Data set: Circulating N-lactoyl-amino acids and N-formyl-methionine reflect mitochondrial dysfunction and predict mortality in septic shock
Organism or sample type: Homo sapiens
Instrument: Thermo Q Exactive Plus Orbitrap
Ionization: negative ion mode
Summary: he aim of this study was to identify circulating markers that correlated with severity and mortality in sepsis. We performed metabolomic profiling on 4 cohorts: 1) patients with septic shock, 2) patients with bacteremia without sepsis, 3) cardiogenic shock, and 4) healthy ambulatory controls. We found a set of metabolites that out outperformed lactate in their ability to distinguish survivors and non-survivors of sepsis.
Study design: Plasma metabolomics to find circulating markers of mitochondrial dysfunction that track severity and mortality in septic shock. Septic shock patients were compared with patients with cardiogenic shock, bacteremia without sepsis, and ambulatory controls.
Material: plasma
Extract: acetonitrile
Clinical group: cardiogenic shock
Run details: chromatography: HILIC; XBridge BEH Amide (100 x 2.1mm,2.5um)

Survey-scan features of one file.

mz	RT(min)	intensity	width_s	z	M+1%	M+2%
272.064	5.03	9.9e3	8	-	-	-
524.996	5.05	1.5e4	42	-	-	-
551.033	5.05	1.5e4	48	-	-	-
299.006	5.05	1.4e4	44	-	-	-
111.045	5.05	1.1e4	28	-	-	-
94.972	5.05	9.7e3	20	-	-	-
191.056	5.05	9.4e3	19	-	-	-
82.004	5.05	9.0e3	8	-	-	-
96.029	5.07	1.1e4	30	-	-	-
116.924	5.07	9.1e3	28	-	-	-
138.056	5.07	8.8e3	20	-	-	-
263.959	5.07	8.5e3	16	-	-	-
388.030	5.09	1.8e4	86	-	-	-
130.061	5.09	1.2e4	45	-	-	-
392.025	5.09	1.2e4	41	-	-	-
110.000	5.12	1.2e4	13	-	-	-
145.087	5.12	8.6e3	20	-	-	-
154.015	5.14	1.2e4	11	-	-	-
269.213	5.14	1.1e4	12	-	-	-
181.001	5.14	8.0e3	13	-	-	-
237.953	5.18	1.6e4	161	-	-	-
192.088	5.18	1.4e4	128	-	-	-
236.919	5.18	1.4e4	116	-	-	-
217.030	5.18	1.3e4	8	-	-	-
221.053	5.18	1.1e4	11	-	-	-
168.030	5.18	8.9e3	8	-	-	-
116.933	5.18	8.7e3	15	-	-	-
77.016	5.20	2.2e4	7	-	-	-
144.030	5.20	1.3e4	77	-	-	-
136.999	5.20	1.1e4	44	-	-	-
146.036	5.20	8.5e3	11	-	-	-
104.036	5.23	1.3e4	38	-	-	-
125.024	5.25	1.2e4	66	-	-	-
156.030	5.25	1.1e4	26	-	-	-
191.056	5.25	9.7e3	19	-	-	-
264.016	5.27	2.2e4	151	-	-	-
144.045	5.27	1.3e4	15	-	-	-
161.036	5.27	1.1e4	66	-	-	-
168.067	5.27	1.0e4	21	-	-	-
288.008	5.29	1.2e4	22	-	-	-
278.929	5.29	1.1e4	9	-	-	-
177.129	5.29	1.1e4	44	-	-	-
269.959	5.29	1.0e4	9	-	-	-
107.046	5.29	9.6e3	15	-	-	-
162.056	5.29	9.4e3	28	-	-	-
696.989	5.29	8.2e3	11	-	-	-
180.078	5.31	1.6e4	29	-	-	-
180.042	5.31	1.1e4	53	-	-	-
393.972	5.31	1.1e4	19	-	-	-
144.020	5.31	1.0e4	16	-	-	-
131.046	5.31	1.0e4	29	-	-	-
498.903	5.31	9.0e3	9	-	-	-
622.916	5.34	1.7e4	86	-	-	-
213.971	5.34	1.5e4	83	-	-	-
185.118	5.36	1.2e4	20	-	-	-
314.969	5.36	1.1e4	15	-	-	-
162.020	5.36	1.1e4	22	-	-	-
170.057	5.36	1.0e4	13	-	-	-
580.906	5.36	1.0e4	19	-	-	-
138.056	5.36	9.2e3	11	-	-	-
166.062	5.36	8.4e3	13	-	-	-
103.022	5.38	9.8e3	26	-	-	-
94.972	5.38	9.1e3	17	-	-	-
101.027	5.38	8.3e3	12	-	-	-
291.008	5.42	1.1e4	33	-	-	-
194.989	5.42	9.4e3	16	-	-	-
178.072	5.45	1.5e4	171	-	-	-
183.014	5.45	1.1e4	26	-	-	-
172.062	5.45	1.0e4	21	-	-	-
353.949	5.45	8.6e3	17	-	-	-
117.030	5.47	1.0e4	46	-	-	-
168.030	5.47	8.7e3	9	-	-	-
181.001	5.47	7.9e3	16	-	-	-
134.025	5.49	1.2e4	22	-	-	-
178.984	5.49	1.2e4	41	-	-	-
116.933	5.49	9.3e3	19	-	-	-
168.067	5.49	8.9e3	7	-	-	-
110.000	5.51	1.1e4	13	-	-	-
220.971	5.51	1.1e4	8	-	-	-
169.062	5.53	1.2e4	5	-	-	-
108.046	5.53	1.1e4	24	-	-	-
196.910	5.56	1.4e4	53	-	-	-
116.924	5.58	1.1e4	41	-	-	-
137.987	5.60	1.1e4	69	-	-	-
474.884	5.60	1.0e4	12	-	-	-
625.005	5.62	2.2e4	24	-	-	-
246.959	5.62	1.6e4	21	-	-	-
139.038	5.62	1.5e4	8	-	-	-
667.016	5.62	1.4e4	21	-	-	-
124.052	5.62	1.2e4	89	-	-	-
144.045	5.62	1.1e4	8	-	-	-
278.929	5.62	1.1e4	9	-	-	-
355.034	5.64	2.0e4	21	-	-	-
105.019	5.64	1.7e4	81	-	-	-
535.014	5.64	1.6e4	30	-	-	-
494.996	5.64	1.4e4	53	-	-	-
541.022	5.64	1.3e4	22	-	-	-
653.073	5.64	1.2e4	11	-	-	-
214.071	5.64	1.2e4	71	-	-	-
205.009	5.64	1.1e4	8	-	-	-
134.944	5.64	9.8e3	9	-	-	-
543.002	5.67	1.7e4	42	-	-	-
170.046	5.67	1.2e4	45	-	-	-
185.057	5.67	1.1e4	5	-	-	-
141.056	5.67	1.1e4	11	-	-	-
412.993	5.69	2.0e4	106	-	-	-
130.061	5.69	1.4e4	25	-	-	-
288.909	5.69	1.2e4	34	-	-	-
693.065	5.69	1.2e4	7	-	-	-
168.989	5.69	1.2e4	41	-	-	-
162.056	5.69	9.7e3	15	-	-	-
95.014	5.71	1.1e4	30	-	-	-
118.999	5.71	1.1e4	8	-	-	-
503.009	5.73	1.3e4	36	-	-	-
141.067	5.75	1.9e4	44	-	-	-
73.013	5.75	1.4e4	13	-	-	-
86.008	5.75	1.1e4	11	-	-	-
276.943	5.75	9.5e3	7	-	-	-
118.051	5.78	1.5e4	70	-	-	-
284.920	5.78	8.7e3	16	-	-	-
172.966	5.82	1.2e4	40	-	-	-
134.025	5.82	1.1e4	9	-	-	-
118.952	5.82	1.1e4	11	-	-	-
95.986	5.82	9.5e3	19	-	-	-
353.949	5.82	8.6e3	7	-	-	-
164.035	5.84	1.0e4	19	-	-	-
194.989	5.84	8.6e3	7	-	-	-
116.933	5.84	8.3e3	7	-	-	-
122.976	5.86	1.1e4	38	-	-	-
156.030	5.86	9.7e3	15	-	-	-
239.060	5.89	9.3e3	16	-	-	-
122.968	5.91	1.8e4	141	-	-	-
169.087	5.91	1.5e4	221	-	-	-
94.972	5.91	1.1e4	12	-	-	-
98.976	5.93	1.2e4	73	-	-	-
126.976	5.93	1.1e4	12	-	-	-
116.045	5.95	8.2e3	20	-	-	-
172.952	5.98	1.2e4	37	-	-	-
175.062	5.98	9.3e3	22	-	-	-
141.056	5.98	8.8e3	11	-	-	-
131.046	6.00	1.8e4	67	-	-	-
264.953	6.00	1.0e4	25	-	-	-
168.989	6.00	1.0e4	9	-	-	-
344.932	6.00	9.4e3	12	-	-	-
138.999	6.02	1.9e4	99	-	-	-
392.025	6.02	1.3e4	34	-	-	-
572.918	6.02	1.2e4	24	-	-	-
92.928	6.02	1.1e4	38	-	-	-
203.068	6.04	1.5e4	19	-	-	-
680.958	6.04	1.3e4	17	-	-	-
416.899	6.04	1.1e4	22	-	-	-
185.118	6.04	1.0e4	7	-	-	-
194.989	6.04	9.4e3	9	-	-	-
319.008	6.06	1.2e4	8	-	-	-
162.056	6.06	8.9e3	17	-	-	-
141.025	6.09	1.6e4	41	-	-	-
224.999	6.09	1.3e4	127	-	-	-
364.961	6.09	1.3e4	33	-	-	-
498.903	6.09	1.2e4	15	-	-	-
393.972	6.09	1.1e4	17	-	-	-
125.005	6.09	1.1e4	15	-	-	-
96.029	6.09	1.0e4	25	-	-	-
161.036	6.09	9.7e3	16	-	-	-
170.057	6.09	9.5e3	9	-	-	-
580.906	6.09	8.9e3	8	-	-	-
622.916	6.11	1.5e4	33	-	-	-
451.984	6.11	1.4e4	108	-	-	-
168.067	6.11	1.0e4	46	-	-	-
213.186	6.11	8.6e3	8	-	-	-
386.943	6.13	1.4e4	24	-	-	-
314.969	6.13	1.3e4	41	-	-	-
120.017	6.13	1.3e4	89	-	-	-
493.994	6.13	1.1e4	32	-	-	-
86.008	6.13	9.2e3	16	-	-	-
540.913	6.15	2.0e4	32	-	-	-
107.046	6.15	1.7e4	32	-	-	-
638.948	6.15	1.4e4	38	-	-	-
288.008	6.15	9.7e3	11	-	-	-
117.030	6.15	8.9e3	15	-	-	-
144.992	6.17	1.1e4	8	-	-	-
440.949	6.20	1.8e4	42	-	-	-
656.997	6.20	1.3e4	13	-	-	-
494.996	6.20	1.2e4	12	-	-	-
128.072	6.22	1.3e4	91	-	-	-
237.092	6.22	1.2e4	17	-	-	-
339.200	6.24	1.7e4	12	-	-	-
265.148	6.26	2.0e4	15	-	-	-
118.030	6.26	1.1e4	40	-	-	-
150.056	6.26	1.1e4	29	-	-	-
215.015	6.26	1.1e4	16	-	-	-
214.969	6.26	1.0e4	9	-	-	-
353.996	6.28	1.7e4	12	-	-	-
236.015	6.28	1.4e4	28	-	-	-
102.010	6.28	1.1e4	13	-	-	-
373.979	6.31	1.7e4	9	-	-	-
452.984	6.31	1.6e4	12	-	-	-
408.978	6.31	1.5e4	12	-	-	-
236.971	6.31	1.5e4	36	-	-	-
274.977	6.33	1.9e4	30	-	-	-
154.012	6.33	1.9e4	118	-	-	-
